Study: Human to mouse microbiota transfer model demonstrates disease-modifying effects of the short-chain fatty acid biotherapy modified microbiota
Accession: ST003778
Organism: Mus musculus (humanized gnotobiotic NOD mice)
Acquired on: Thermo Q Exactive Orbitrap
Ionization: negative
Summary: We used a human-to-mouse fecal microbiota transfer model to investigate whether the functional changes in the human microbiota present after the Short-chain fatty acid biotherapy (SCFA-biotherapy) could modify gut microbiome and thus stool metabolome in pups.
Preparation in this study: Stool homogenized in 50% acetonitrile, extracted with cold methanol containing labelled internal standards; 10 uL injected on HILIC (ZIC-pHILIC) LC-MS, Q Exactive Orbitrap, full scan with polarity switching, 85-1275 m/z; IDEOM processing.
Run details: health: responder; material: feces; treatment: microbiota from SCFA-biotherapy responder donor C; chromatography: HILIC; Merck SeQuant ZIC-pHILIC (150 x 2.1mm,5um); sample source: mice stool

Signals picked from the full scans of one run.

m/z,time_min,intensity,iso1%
394.0591,13.28,2.7e5,-
94.9804,13.30,1.9e6,-
174.0769,13.30,1.4e6,-
156.0663,13.31,2.5e5,-
221.0123,13.33,5.2e5,-
87.0086,13.33,3.5e5,-
331.0821,13.33,2.7e5,-
313.1399,13.34,2.8e6,14
303.1196,13.34,2.1e6,15
115.0035,13.34,4.8e5,-
165.0549,13.34,3.1e5,-
318.1302,13.36,2.7e6,-
156.9429,13.36,1.4e6,-
339.0950,13.36,7.3e5,-
279.0959,13.36,5.8e5,-
189.0766,13.36,4.2e5,-
330.0802,13.37,1.3e6,-
207.0659,13.37,5.6e5,-
335.1226,13.37,5.0e5,-
713.4723,13.37,4.4e5,-
365.1343,13.37,2.9e5,-
260.1249,13.37,2.8e5,-
257.1140,13.39,2.5e6,-
207.0296,13.39,1.7e6,12
207.0506,13.39,6.3e5,-
224.0926,13.40,5.6e5,-
236.0561,13.40,3.8e5,-
224.0201,13.40,3.4e5,-
405.0490,13.40,3.0e5,-
125.0242,13.42,4.7e5,-
87.0084,13.42,2.9e5,-
224.0562,13.43,2.3e6,-
319.1334,13.43,4.1e5,-
355.1488,13.45,5.2e5,-
289.0701,13.45,2.6e5,-
364.0488,13.46,1.1e6,-
366.0454,13.46,7.0e5,25
235.0457,13.46,5.6e5,-
153.0555,13.46,2.7e5,-
194.0820,13.48,6.2e5,-
94.0294,13.49,5.0e5,-
260.0534,13.49,4.4e5,-
418.1465,13.51,7.3e5,-
190.0177,13.51,3.3e5,-
241.1303,13.51,3.2e5,-
405.1502,13.51,2.9e5,-
357.1416,13.51,2.8e5,-
226.0831,13.52,9.6e5,-
187.0609,13.52,7.8e5,-
306.1060,13.52,7.5e5,20
368.1815,13.52,2.6e5,-
163.0247,13.52,2.5e5,-
294.0703,13.54,2.7e5,-
351.0382,13.54,2.6e5,-
271.1297,13.55,9.1e5,-
226.0717,13.55,8.3e5,-
362.1827,13.55,5.3e5,-
89.0241,13.55,3.6e5,-
284.1248,13.57,2.9e6,16
275.1246,13.57,2.3e6,-
324.1171,13.57,7.7e5,-
220.0823,13.57,6.2e5,-
273.1454,13.57,4.7e5,-
346.0982,13.57,3.7e5,-
248.0650,13.57,2.9e5,-
321.1678,13.57,2.8e5,-
185.0123,13.57,2.5e5,-
195.0078,13.59,4.4e5,-
359.1580,13.59,3.7e5,-
399.9719,13.59,2.6e5,-
362.1323,13.60,7.4e5,20
274.0564,13.60,2.5e5,-
335.0785,13.62,3.3e5,-
363.1664,13.63,6.5e5,22
323.0829,13.63,5.8e5,-
334.0005,13.63,5.4e5,-
215.0323,13.63,3.5e5,-
286.0590,13.63,3.2e5,-
276.1276,13.63,2.5e5,-
251.0762,13.65,1.3e6,-
294.0082,13.65,1.3e6,-
488.3079,13.65,4.7e5,-
245.0925,13.65,3.2e5,-
740.4926,13.65,2.9e5,-
102.0558,13.66,1.1e6,-
267.0505,13.66,3.9e5,-
217.0173,13.68,2.9e5,-
192.0592,13.68,2.7e5,-
414.1361,13.68,2.6e5,-
228.0364,13.69,2.9e6,-
212.0562,13.69,1.4e6,14
250.0448,13.69,8.2e5,-
154.0181,13.69,6.5e5,-
174.0405,13.69,6.0e5,-
358.0549,13.69,5.6e5,-
184.9924,13.69,4.3e5,-
191.0668,13.69,3.4e5,-
272.0261,13.69,3.3e5,-
107.0487,13.69,3.1e5,-
211.0011,13.69,2.8e5,-
222.0193,13.69,2.6e5,-
272.0888,13.71,1.5e6,-
160.0613,13.71,4.8e5,-
209.0452,13.72,5.3e5,-
349.0691,13.72,3.8e5,-
152.9860,13.72,3.7e5,-
219.0872,13.72,3.5e5,-
346.0552,13.74,2.0e6,14
205.0350,13.74,1.6e6,-
313.0982,13.74,1.1e6,-
148.0613,13.74,7.0e5,-
355.1133,13.74,5.9e5,-
238.0829,13.74,5.7e5,-
182.0569,13.74,4.4e5,-
89.0241,13.74,3.6e5,-
377.0938,13.74,3.6e5,-
333.1310,13.74,2.5e5,-
191.0195,13.75,2.9e6,9
368.0373,13.75,3.8e5,-
197.0123,13.75,3.1e5,-
360.0505,13.75,2.4e5,-
163.0399,13.77,9.0e5,29
303.0536,13.77,3.0e5,-
123.0692,13.77,2.8e5,-
286.1053,13.78,7.0e5,-
152.0351,13.78,4.0e5,-
459.1729,13.78,3.5e5,-
296.0764,13.80,1.0e6,24
335.0946,13.80,3.3e5,-
456.1720,13.80,2.6e5,-
384.1504,13.81,3.1e5,-
225.0598,13.81,3.0e5,-
206.9966,13.81,2.7e5,-
402.1442,13.81,2.5e5,-
274.0810,13.84,3.2e5,-
239.1146,13.86,1.2e6,-
203.1034,13.86,7.1e5,-
196.0614,13.88,5.6e5,-
270.1093,13.89,1.4e6,13
190.0717,13.89,3.8e5,-
415.1806,13.91,5.8e5,-
275.0885,13.92,5.7e5,-
230.0126,13.92,5.0e5,-
343.0605,13.92,4.3e5,28
292.0907,13.92,3.8e5,-
145.0504,13.92,3.7e5,-
176.0440,13.92,3.2e5,-
242.1143,13.94,5.4e5,-
327.1148,13.94,5.3e5,20
273.9918,13.94,4.1e5,-
181.0714,13.97,1.1e6,-
371.1577,13.97,3.8e5,-
204.0302,13.97,2.5e5,-
299.1359,13.98,1.4e6,14
313.0559,13.98,2.9e5,-
224.0673,14.00,1.2e6,-
237.0612,14.01,8.2e5,-
208.0199,14.03,1.2e6,-
333.0277,14.03,7.4e5,-
341.1342,14.03,4.1e5,-
126.5297,14.03,2.5e5,-
305.0873,14.04,2.5e6,12
255.0704,14.04,1.1e6,-
223.0246,14.04,4.1e5,-
110.0244,14.04,2.9e5,-
171.0061,14.06,1.2e6,-
243.0174,14.06,3.4e5,-
319.0980,14.06,2.7e5,-
190.0507,14.09,7.3e5,-
176.0561,14.09,6.6e5,-
210.0770,14.09,3.0e5,-
391.1356,14.09,3.0e5,-
222.0980,14.10,6.5e5,-
146.0609,14.10,6.3e5,-
233.0664,14.10,5.4e5,-
203.0671,14.12,2.6e6,8
388.1838,14.12,4.1e5,-
238.0329,14.12,3.3e5,-
219.0507,14.13,1.2e6,-
294.0832,14.13,8.2e5,16
87.0084,14.13,2.6e5,-
295.1294,14.16,6.2e5,-
335.1457,14.16,3.7e5,-
264.0540,14.16,3.0e5,-
203.0559,14.18,5.6e5,-
424.1829,14.18,4.1e5,-
185.0565,14.18,3.0e5,-
157.0139,14.20,6.4e5,-
311.1221,14.20,5.4e5,-
261.1088,14.21,6.4e5,-
231.0981,14.21,4.9e5,-
87.0083,14.21,2.6e5,-
89.0241,14.23,3.8e5,-
251.1397,14.23,2.9e5,-
281.1252,14.24,1.1e6,-
329.0298,14.24,9.4e5,-
209.0662,14.24,7.1e5,-
319.1143,14.26,1.2e6,-
288.1202,14.26,9.8e5,-
164.0113,14.26,5.5e5,-
